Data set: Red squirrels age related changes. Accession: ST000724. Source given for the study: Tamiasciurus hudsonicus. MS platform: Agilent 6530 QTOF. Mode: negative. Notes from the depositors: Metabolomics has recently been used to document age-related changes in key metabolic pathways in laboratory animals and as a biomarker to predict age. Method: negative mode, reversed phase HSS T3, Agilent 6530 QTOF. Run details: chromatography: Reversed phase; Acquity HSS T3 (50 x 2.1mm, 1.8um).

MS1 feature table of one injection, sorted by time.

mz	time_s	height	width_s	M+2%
601.200	1395	1.5e3	4	-
806.519	1395	1.4e3	4	-
397.332	1395	6.2e3	3	-
423.382	1395	2.8e3	4	-
935.688	1395	2.3e3	4	61
398.214	1395	1.8e3	5	-
433.306	1395	1.7e3	2	-
904.506	1396	1.4e3	2	-
431.195	1396	3.9e3	4	-
876.517	1396	2.6e3	3	-
954.543	1396	2.1e3	4	-
888.561	1396	1.6e3	3	-
730.503	1396	1.4e3	2	-
583.259	1398	7.5e3	4	-
605.239	1398	2.9e3	4	-
581.241	1398	3.4e3	4	-
720.499	1398	1.8e3	3	-
721.504	1398	1.4e3	2	-
482.235	1399	6.5e3	4	-
691.501	1399	5.2e3	3	-
377.268	1399	4.6e3	3	20
856.529	1399	3.6e3	5	-
778.502	1399	3.5e3	4	-
359.295	1399	3.3e3	3	-
345.256	1399	2.5e3	3	-
438.208	1399	2.2e3	4	-
134.865	1399	2.2e3	4	-
746.514	1399	1.9e3	2	-
496.216	1399	1.8e3	3	-
681.467	1399	1.5e3	3	-
355.285	1399	7.7e3	3	-
311.294	1399	6.8e3	3	-
832.529	1399	5.7e3	7	83
447.351	1399	3.6e3	3	-
619.291	1399	1.9e3	8	-
934.544	1400	3.4e3	6	-
411.385	1400	3.1e3	3	-
459.220	1400	1.4e3	5	-
754.503	1400	1.4e3	11	-
634.443	1401	1.8e3	2	-
